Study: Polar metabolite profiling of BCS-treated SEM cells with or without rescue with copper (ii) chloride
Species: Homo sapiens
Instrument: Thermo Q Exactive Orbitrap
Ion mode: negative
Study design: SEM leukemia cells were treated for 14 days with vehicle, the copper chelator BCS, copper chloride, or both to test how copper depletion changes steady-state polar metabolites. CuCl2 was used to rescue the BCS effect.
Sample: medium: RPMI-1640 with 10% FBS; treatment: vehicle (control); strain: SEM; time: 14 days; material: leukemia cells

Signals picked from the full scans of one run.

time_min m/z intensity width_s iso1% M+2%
18.61 613.302 5.1e5 16 - -
18.61 696.776 2.8e5 21 - -
18.61 580.814 2.6e5 13 - -
18.61 653.797 2.3e5 16 - -
18.61 588.836 2.0e5 16 - -
18.61 400.938 1.0e5 7 - -
18.62 230.936 1.7e6 22 - -
18.62 310.935 1.5e6 22 - -
18.62 171.960 1.1e6 25 - -
18.62 802.741 9.1e5 22 - -
18.62 482.871 8.3e5 17 - -
18.62 362.891 7.2e5 20 - -
18.62 237.932 7.0e5 21 - -
18.62 654.790 5.3e5 14 - -
18.62 123.971 4.5e5 25 - -
18.62 402.884 4.5e5 20 - -
18.62 383.889 2.8e5 16 - -
18.62 315.402 2.7e5 15 - -
18.62 167.961 2.3e5 10 - -
18.62 384.876 2.1e5 19 - -
18.62 164.978 2.0e5 13 - -
18.62 373.885 1.9e5 13 - -
18.62 590.816 1.6e5 16 - -
18.62 277.145 1.5e5 5 - -
18.62 394.852 1.5e5 16 - -
18.62 401.082 1.5e5 13 - -
18.62 595.818 1.3e5 4 - -
18.62 417.902 1.0e5 4 - -
18.64 203.987 6.8e5 26 - -
18.64 182.989 6.6e5 26 - -
18.64 207.953 4.8e5 26 - -
18.64 162.904 4.3e5 23 - -
18.64 228.840 3.8e5 23 - -
18.64 306.922 3.3e5 32 - -
18.64 303.909 2.6e5 13 - -
18.64 374.889 1.3e5 19 - -
18.67 162.953 6.6e5 12 - -
18.67 372.894 3.1e5 32 - -
18.67 375.923 2.5e5 18 - -
18.67 188.930 2.3e5 9 - -
18.67 386.882 2.1e5 13 - -
18.67 333.899 1.8e5 8 - -
18.67 188.870 1.4e5 13 - -
18.67 220.147 1.3e5 7 - -
18.67 860.721 1.3e5 9 - -
18.67 294.770 1.2e5 22 - -
18.67 84.991 1.1e5 15 - -
18.67 332.901 1.1e5 6 - -
18.67 280.942 9.9e4 11 - -
18.67 485.852 9.6e4 6 - -
18.69 220.179 4.6e5 77 - -
18.69 732.429 1.9e5 6 - -
18.69 115.001 1.2e5 9 - -
18.72 860.053 6.4e5 32 - -
18.72 229.020 2.1e5 13 - -
18.72 240.950 2.0e5 20 - -
18.74 944.027 2.1e5 12 - -
18.74 232.925 2.0e5 4 - -
18.74 228.843 1.6e5 5 - -
18.74 860.387 1.2e5 9 - -
18.77 966.017 2.6e5 6 - -
18.77 226.018 2.0e5 15 - -
18.77 951.194 1.0e5 10 - -
18.79 162.968 4.7e5 9 - -
18.79 789.744 1.4e5 10 - -
18.79 767.753 1.1e5 7 - -
18.79 803.074 1.1e5 7 - -
18.79 246.930 9.9e4 11 - -
18.82 102.990 1.0e5 12 - -
18.82 838.730 9.9e4 7 - -
18.82 931.195 9.7e4 6 - -
18.87 830.053 9.9e4 6 - -
18.89 746.747 2.8e5 9 - -
18.89 779.736 2.7e5 8 - -
18.89 852.717 2.0e5 6 - -
18.89 156.943 1.4e5 22 - -
18.91 640.782 2.1e5 8 - -
18.92 138.942 7.8e5 6 - -
18.92 726.751 3.5e5 8 - -
18.92 673.770 2.8e5 6 17 -
18.92 693.766 2.4e5 6 - -
18.92 620.787 2.1e5 6 24 -
18.92 799.731 1.9e5 8 - -
18.92 946.671 1.8e5 8 - -
18.92 832.715 1.8e5 7 - -
18.92 587.799 1.6e5 5 - -
18.92 116.928 1.1e5 15 - -
18.92 194.952 1.0e5 15 - -
18.94 408.855 4.3e5 8 12 -
18.94 567.803 1.6e5 6 - -
18.94 522.806 4.1e5 8 6 9
18.94 628.773 3.8e5 6 14 7
18.94 840.706 3.5e5 8 - -
18.94 375.869 3.5e5 7 13 -
18.94 355.873 3.3e5 8 - -
18.94 734.738 2.7e5 8 - -
18.94 562.800 2.4e5 8 6 12
18.94 681.757 1.6e5 5 - -
18.94 648.769 1.5e5 5 - -
18.96 416.842 1.1e6 8 7 5
18.96 456.834 5.7e5 8 4 10
18.96 656.756 1.1e5 3 - -
18.96 595.785 1.1e5 5 24 -
18.97 310.878 1.4e6 9 3 6
18.97 350.870 1.1e6 9 3 -
18.97 750.715 1.7e5 6 - -
18.97 363.860 1.6e5 6 - -
18.97 636.760 1.2e5 3 29 -
18.99 644.747 1.9e5 5 19 14
18.99 578.774 1.5e5 5 8 -
18.99 472.808 3.5e5 6 7 15
18.99 538.779 2.3e5 6 - -
18.99 424.829 2.1e5 6 18 -
18.99 222.924 1.2e5 14 - -
19.01 432.816 6.7e5 6 11 13
19.01 660.721 1.6e5 5 19 18
19.01 594.748 1.2e5 5 - -
19.02 138.942 1.9e6 6 - -
19.02 178.934 1.3e6 14 - -
19.02 366.844 6.8e5 6 3 14
19.02 488.782 2.7e5 6 - -
19.02 554.756 2.1e5 6 - -
19.02 676.697 1.3e5 4 - -
19.04 326.852 9.9e5 8 4 14
19.04 448.790 5.8e5 6 10 16
19.04 570.729 1.8e5 6 - -
19.04 504.756 2.3e5 6 - -
19.04 140.940 1.6e5 23 - -
19.04 692.670 1.1e5 5 - -
19.04 304.870 1.0e5 9 - -
19.06 260.880 1.6e6 11 2 14
19.06 382.818 5.8e5 8 4 20
19.07 182.931 8.0e5 23 - -
19.07 200.942 6.5e5 23 - -
19.07 464.764 4.7e5 8 8 28
19.07 520.729 2.3e5 8 - -
19.07 586.703 1.8e5 7 - -
19.07 564.722 1.3e5 6 - -
19.09 342.826 1.0e6 11 4 18
19.09 602.677 1.6e5 8 - -
19.09 156.952 7.8e5 23 - -
19.09 398.792 5.6e5 11 5 32
19.12 480.738 5.0e5 12 7 36
19.12 278.852 4.3e5 23 5 -
19.14 194.908 4.0e5 24 - -
19.14 360.798 3.7e5 25 6 17
19.14 536.703 1.6e5 14 - -
19.14 618.653 1.6e5 15 18 48
19.14 580.696 1.3e5 12 - -
19.17 420.800 9.6e4 22 - -
19.19 320.844 2.6e5 20 - -
19.19 358.800 1.4e6 25 3 -
19.19 414.766 7.0e5 26 5 37
19.19 496.711 6.0e5 27 7 44
19.19 552.677 1.6e5 25 - -
19.19 240.857 1.6e5 19 - -
19.19 97.984 1.5e5 27 - -
19.19 458.756 1.4e5 29 - -
19.19 161.953 1.4e5 23 - -
19.19 536.729 1.1e5 19 - -
19.19 598.667 1.0e5 26 - -
19.22 374.774 1.6e6 19 - -
19.22 139.976 1.1e6 20 - -
19.22 254.872 2.4e5 19 - -
19.22 298.862 1.9e5 20 - -
19.22 314.851 1.4e5 23 - -
19.22 392.785 1.1e5 22 - -
19.24 336.818 9.7e5 19 - -
19.24 216.916 8.5e5 21 - -
19.24 74.968 3.3e5 27 - -
19.24 260.906 2.0e5 20 - -
19.24 634.626 1.8e5 23 - -
19.24 636.624 1.1e5 24 - -
19.27 430.740 6.7e5 19 5 42
19.27 512.685 5.8e5 19 7 54
19.27 376.772 5.6e5 19 - -
19.27 172.926 5.1e5 21 - -
19.27 436.774 3.8e5 18 5 40
19.27 156.914 3.7e5 20 - -
19.27 162.948 3.5e5 29 - -
19.27 474.730 2.8e5 19 5 46
19.27 338.816 2.8e5 19 - -
19.27 596.669 2.1e5 25 - -
19.27 612.645 2.0e5 18 9 59
19.27 172.917 1.3e5 38 - -
19.27 568.653 1.1e5 19 - -
19.27 98.949 1.0e5 18 - -
19.30 118.958 1.1e6 15 - -
19.30 210.882 1.9e5 20 - -
19.30 650.600 1.5e5 16 - -
19.32 218.914 1.4e5 20 - -
19.50 91.022 1.5e6 9 - -
19.52 210.926 1.0e5 41 - -
19.65 464.764 1.6e5 15 - -
19.67 382.818 1.9e5 15 - -
19.70 448.790 1.2e5 14 - -
19.72 326.852 2.6e5 19 6 16
19.78 166.054 5.9e5 67 - -
